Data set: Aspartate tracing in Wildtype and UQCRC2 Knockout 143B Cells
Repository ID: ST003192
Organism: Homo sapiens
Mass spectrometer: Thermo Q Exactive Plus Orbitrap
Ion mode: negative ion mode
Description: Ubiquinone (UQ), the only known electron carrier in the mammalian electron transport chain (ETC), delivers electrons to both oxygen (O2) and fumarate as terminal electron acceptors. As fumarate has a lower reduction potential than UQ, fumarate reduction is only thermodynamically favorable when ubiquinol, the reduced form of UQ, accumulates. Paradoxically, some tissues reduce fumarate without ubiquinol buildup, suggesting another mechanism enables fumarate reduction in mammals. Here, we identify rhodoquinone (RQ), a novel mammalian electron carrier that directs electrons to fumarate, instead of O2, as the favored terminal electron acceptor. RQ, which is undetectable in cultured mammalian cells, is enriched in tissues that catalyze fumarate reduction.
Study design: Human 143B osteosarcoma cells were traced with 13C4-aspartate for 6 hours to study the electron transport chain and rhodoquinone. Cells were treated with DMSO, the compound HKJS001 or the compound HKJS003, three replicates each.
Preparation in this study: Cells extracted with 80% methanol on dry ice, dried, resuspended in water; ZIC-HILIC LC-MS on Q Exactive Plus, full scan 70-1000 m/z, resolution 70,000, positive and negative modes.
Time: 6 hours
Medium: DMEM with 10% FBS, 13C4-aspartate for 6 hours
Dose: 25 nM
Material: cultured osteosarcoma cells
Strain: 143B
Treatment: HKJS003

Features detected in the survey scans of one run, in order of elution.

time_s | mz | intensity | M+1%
675 | 98.954 | 1.3e5 | -
675 | 118.941 | 8.9e4 | -
675 | 164.115 | 3.8e4 | -
675 | 88.002 | 3.3e4 | -
675 | 165.054 | 2.9e4 | -
675 | 196.922 | 2.6e4 | -
675 | 243.196 | 2.3e4 | -
675 | 156.894 | 2.3e4 | -
677 | 216.909 | 6.6e4 | -
677 | 398.955 | 5.6e4 | -
677 | 120.044 | 3.0e4 | -
677 | 79.956 | 2.9e4 | -
677 | 97.958 | 2.4e4 | -
677 | 197.081 | 2.3e4 | -
677 | 458.935 | 5.5e4 | 12
677 | 340.992 | 4.5e4 | -
678 | 177.021 | 1.1e5 | -
678 | 353.898 | 3.3e4 | 14
678 | 137.023 | 3.2e4 | -
680 | 193.026 | 1.3e5 | -
680 | 133.031 | 7.0e4 | -
680 | 138.969 | 4.7e4 | -
680 | 191.027 | 4.2e4 | -
680 | 147.029 | 4.2e4 | -
680 | 308.048 | 3.7e4 | -
680 | 144.073 | 3.5e4 | -
680 | 136.939 | 3.1e4 | -
680 | 141.018 | 2.9e4 | -
680 | 376.944 | 2.6e4 | -
680 | 130.058 | 2.5e4 | -
680 | 178.086 | 2.3e4 | -
681 | 194.029 | 1.3e5 | -
681 | 107.933 | 4.3e4 | -
681 | 108.020 | 4.1e4 | -
681 | 181.086 | 3.8e4 | -
681 | 273.942 | 3.2e4 | -
681 | 149.059 | 3.0e4 | -
681 | 175.015 | 2.4e4 | -
683 | 101.023 | 2.3e5 | -
683 | 87.007 | 1.8e5 | -
683 | 368.999 | 4.2e4 | -
683 | 97.064 | 2.3e4 | -
683 | 481.977 | 1.9e5 | 12
684 | 157.013 | 9.7e4 | -
684 | 125.899 | 9.3e4 | -
684 | 134.035 | 5.2e4 | -
684 | 293.997 | 2.8e4 | -
686 | 175.024 | 1.9e5 | -
686 | 184.954 | 7.5e4 | -
686 | 172.097 | 2.7e4 | -
687 | 604.069 | 6.9e4 | 27
687 | 372.970 | 5.3e4 | -
687 | 186.084 | 2.7e4 | -
687 | 232.902 | 2.6e4 | -
687 | 503.944 | 2.3e4 | -
687 | 255.246 | 3.8e4 | -
689 | 294.993 | 8.4e4 | -
689 | 149.008 | 2.8e4 | -
689 | 186.157 | 2.4e4 | -
690 | 140.070 | 4.6e4 | -
690 | 81.044 | 4.0e4 | -
690 | 130.058 | 3.2e4 | -
690 | 153.054 | 2.9e4 | -
690 | 105.018 | 2.9e4 | -
691 | 87.044 | 1.8e5 | -
691 | 125.899 | 7.5e4 | -
691 | 216.915 | 6.2e4 | -
691 | 187.106 | 2.5e4 | -
693 | 290.945 | 2.7e4 | -
693 | 164.107 | 2.7e4 | -
694 | 137.023 | 3.7e4 | -
694 | 156.138 | 3.0e4 | -
694 | 127.050 | 2.6e4 | -
695 | 304.078 | 6.9e4 | 9
696 | 132.055 | 2.0e5 | -
696 | 116.078 | 1.3e5 | -
696 | 83.024 | 1.3e5 | -
696 | 148.050 | 1.0e5 | -
696 | 91.029 | 1.0e5 | -
696 | 122.035 | 9.6e4 | -
696 | 136.050 | 8.9e4 | -
696 | 130.040 | 8.4e4 | -
696 | 163.061 | 7.6e4 | -
696 | 134.035 | 6.6e4 | -
696 | 121.051 | 6.4e4 | -
696 | 105.044 | 6.0e4 | -
696 | 125.898 | 5.7e4 | -
696 | 92.024 | 5.7e4 | -
696 | 150.066 | 5.1e4 | -
696 | 107.024 | 4.7e4 | -
696 | 82.040 | 4.3e4 | -
696 | 144.055 | 4.2e4 | -
696 | 196.928 | 4.1e4 | -
696 | 124.050 | 3.8e4 | -
696 | 286.068 | 3.8e4 | -
696 | 187.061 | 3.6e4 | -
696 | 108.019 | 3.3e4 | -
696 | 99.019 | 3.3e4 | -
696 | 113.034 | 2.6e4 | -
696 | 125.034 | 2.5e4 | -
